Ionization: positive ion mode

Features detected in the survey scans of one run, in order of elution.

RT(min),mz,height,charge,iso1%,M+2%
11.15,142.995,1.7e1,-,-,-
11.15,119.959,1.6e1,-,-,-
11.17,267.901,1.4e1,-,-,-
11.17,112.962,1.1e1,-,-,-
11.19,245.886,1.4e1,-,-,-
11.19,263.905,7.7e0,-,-,-
11.19,102.014,6.9e0,-,-,-
11.19,165.994,4.1e0,-,-,-
11.21,125.966,1.4e1,-,-,-
11.22,111.524,9.1e0,-,-,-
11.24,182.966,3.0e1,-,-,-
11.26,140.953,2.1e1,-,-,-
11.26,128.955,1.2e1,-,-,-
11.26,119.964,7.5e0,-,-,-
11.26,118.961,7.1e0,-,-,-
11.27,109.971,1.5e1,-,-,-
11.27,113.017,5.6e0,-,-,-
11.29,153.963,1.1e1,-,-,-
11.29,128.031,9.1e0,-,-,-
11.29,158.005,8.1e0,-,-,-
11.29,171.150,6.1e0,-,-,-
11.31,149.025,6.2e0,-,-,-
11.31,109.514,6.1e0,-,-,-
11.32,100.963,1.5e1,-,-,-
11.32,457.199,9.1e0,-,-,-
11.34,108.515,1.0e1,-,-,-
11.34,155.971,7.1e0,-,-,-
11.34,204.969,5.5e0,-,-,-
11.36,135.973,2.0e1,-,-,-
11.36,184.933,1.4e1,-,-,-
11.36,391.286,1.2e1,-,-,-
11.36,108.963,1.0e1,-,-,-
11.36,178.997,1.0e1,-,-,-
11.38,101.069,1.6e1,-,-,-
11.38,184.928,1.5e1,-,-,-
11.38,185.994,9.1e0,-,-,-
11.38,172.990,5.1e0,-,-,-
11.39,156.998,6.4e0,-,-,-
11.39,130.971,6.1e0,-,-,-
11.39,100.180,4.1e0,-,-,-
11.41,128.958,1.3e1,-,-,-
11.41,114.969,1.3e1,-,-,-
11.41,183.928,1.0e1,-,-,-
11.41,161.973,7.1e0,-,-,-
11.41,111.968,5.1e0,-,-,-
11.43,187.929,2.9e1,-,-,-
11.43,185.927,2.0e1,-,-,-
11.43,285.851,4.1e0,-,-,-
11.44,520.352,3.2e1,-,-,-
11.44,111.521,1.6e1,-,-,-
11.44,108.518,1.3e1,-,-,-
11.44,181.925,1.1e1,-,-,-
11.44,189.934,1.1e1,-,-,-
11.46,241.887,1.5e1,-,-,-
11.46,103.966,1.1e1,-,-,-
11.46,521.348,7.1e0,-,-,-
11.46,223.996,7.1e0,-,-,-
11.46,281.063,5.1e0,-,-,-
11.48,116.971,1.6e1,-,-,-
11.48,313.914,1.0e1,-,-,-
11.48,102.095,9.1e0,-,-,-
11.50,137.969,2.8e1,-,-,-
11.51,100.653,5.1e0,-,-,-
11.53,186.982,2.8e1,-,-,-
11.53,291.893,1.4e1,-,-,-
11.53,119.962,1.3e1,-,-,-
11.53,250.868,1.2e1,-,-,-
11.53,159.970,1.2e1,-,-,-
11.53,293.899,1.0e1,-,-,-
11.53,109.515,5.1e0,-,-,-
11.55,153.964,1.3e1,-,-,-
11.55,118.964,8.1e0,-,-,-
11.55,100.143,4.1e0,-,-,-
11.56,154.972,2.7e1,-,-,-
11.56,184.930,1.8e1,-,-,-
11.56,155.968,6.9e0,-,-,-
11.58,111.974,6.1e0,-,-,-
11.58,266.893,6.1e0,-,-,-
11.60,111.521,1.9e1,-,-,-
11.60,102.510,1.8e1,-,-,-
11.60,100.961,1.7e1,-,-,-
11.60,391.300,1.3e1,-,-,-
11.60,113.019,8.6e0,-,-,-
11.61,182.963,2.3e1,-,-,-
11.63,161.971,5.1e0,-,-,-
11.65,106.909,5.1e0,-,-,-
11.67,158.963,2.3e1,-,-,-
11.67,250.863,1.3e1,-,-,-
11.67,125.971,1.2e1,-,-,-
11.67,108.910,5.1e0,-,-,-
11.67,100.562,3.0e0,-,-,-
11.68,124.965,1.0e1,-,-,-
11.68,118.965,8.1e0,-,-,-
11.70,140.956,2.2e1,-,-,-
11.72,252.870,1.3e1,-,-,-
11.75,245.891,1.6e1,-,-,-
11.75,178.990,5.1e0,-,-,-
11.77,100.960,1.7e1,-,-,-
11.77,171.151,1.3e1,-,-,-
11.77,244.888,9.1e0,-,-,-
11.78,391.291,9.1e0,-,-,-
11.78,109.971,8.1e0,-,-,-
11.80,101.076,1.5e1,-,-,-
11.80,149.027,9.1e0,-,-,-
11.80,172.989,5.1e0,-,-,-
11.82,125.964,1.2e1,-,-,-
11.82,223.070,5.1e0,-,-,-
11.84,616.471,1.3e1,-,-,-
11.85,186.978,3.2e1,-,-,-
11.85,142.995,2.3e1,-,-,-
11.85,282.290,1.5e1,-,-,-
11.87,241.885,1.3e1,-,-,-
11.87,391.302,8.1e0,-,-,-
11.87,281.055,7.2e0,-,-,-
11.89,158.964,2.6e1,-,-,-
11.89,181.932,1.4e1,-,-,-
11.89,153.131,1.2e1,-,-,-
11.89,281.063,6.1e0,-,-,-
11.89,128.957,6.1e0,-,-,-
11.90,572.448,2.0e1,-,-,-
11.90,100.436,6.1e0,-,-,-
11.90,178.998,5.1e0,-,-,-
11.90,443.763,3.0e0,-,-,-
11.92,528.423,2.9e1,1,24,-
11.92,154.969,1.9e1,-,-,-
11.92,103.965,7.1e0,-,-,-
11.92,127.978,4.1e0,-,-,-
11.94,114.961,1.2e1,-,-,-
11.94,142.962,7.1e0,-,-,-
11.95,244.890,1.0e1,-,-,-
11.95,141.998,9.7e0,-,-,-
11.95,300.868,9.1e0,-,-,-
11.95,100.191,5.8e0,-,-,-
11.97,440.362,2.4e1,-,-,-
11.97,223.990,1.6e1,-,-,-
11.97,149.935,1.0e1,-,-,-
11.97,300.861,5.7e0,-,-,-
11.97,135.932,5.1e0,-,-,-
11.99,396.340,2.1e1,-,-,-
11.99,112.518,9.1e0,-,-,-
11.99,109.515,7.1e0,-,-,-
11.99,102.011,6.9e0,-,-,-
11.99,161.971,6.8e0,-,-,-
12.01,528.432,2.0e1,-,-,-
12.01,335.291,1.4e1,-,-,-
12.01,116.968,1.3e1,-,-,-
12.01,108.962,7.1e0,-,-,-
12.02,186.930,1.1e1,-,-,-
12.02,272.889,9.1e0,-,-,-
12.02,102.126,4.8e0,-,-,-
12.04,187.929,2.0e1,-,-,-
12.04,153.962,1.5e1,-,-,-
12.04,454.295,1.5e1,-,-,-
12.04,297.091,1.3e1,-,-,-
12.04,284.910,7.6e0,-,-,-
12.04,155.974,5.1e0,-,-,-
12.06,182.967,3.0e1,-,-,-
12.06,108.517,1.2e1,-,-,-
12.06,133.932,5.1e0,-,-,-
12.07,139.991,3.2e1,-,-,-
12.09,410.358,1.0e1,-,-,-
12.09,267.900,9.6e0,-,-,-
12.11,496.343,3.2e1,-,-,-
12.11,161.978,7.1e0,-,-,-
12.12,125.966,8.4e0,-,-,-
12.12,102.971,7.5e0,-,-,-
12.14,101.074,1.7e1,-,-,-
12.14,119.959,1.2e1,-,-,-
12.14,497.354,9.1e0,-,-,-
12.14,778.568,3.0e0,-,-,-
12.16,291.892,2.2e1,-,-,-
12.16,158.968,2.1e1,-,-,-
12.16,245.892,1.4e1,-,-,-
12.16,149.943,1.2e1,-,-,-
12.18,135.974,2.1e1,-,-,-
12.18,100.963,1.7e1,-,-,-
12.18,184.933,1.7e1,-,-,-
12.18,246.882,7.1e0,-,-,-
12.18,111.968,3.3e0,-,-,-
12.19,141.961,2.7e1,-,-,-
12.19,147.955,1.5e1,-,-,-
12.19,245.879,1.5e1,-,-,-
12.19,128.032,9.1e0,-,-,-
12.19,267.912,7.1e0,-,-,-
12.19,151.101,3.0e0,-,-,-
12.21,124.967,1.1e1,-,-,-
12.23,141.989,1.9e1,-,-,-
12.24,185.929,1.3e1,-,-,-
12.24,111.523,1.2e1,-,-,-
12.24,223.990,9.1e0,-,-,-
12.24,100.436,6.1e0,-,-,-
12.24,542.434,6.1e0,-,-,-
12.26,295.897,1.0e1,-,-,-
12.28,498.419,7.1e0,-,-,-
12.29,128.037,9.0e0,-,-,-
12.29,296.864,3.0e0,-,-,-
12.31,188.981,7.1e0,-,-,-
12.31,179.070,6.1e0,-,-,-
12.33,100.959,2.1e1,-,-,-
12.33,154.974,1.8e1,-,-,-
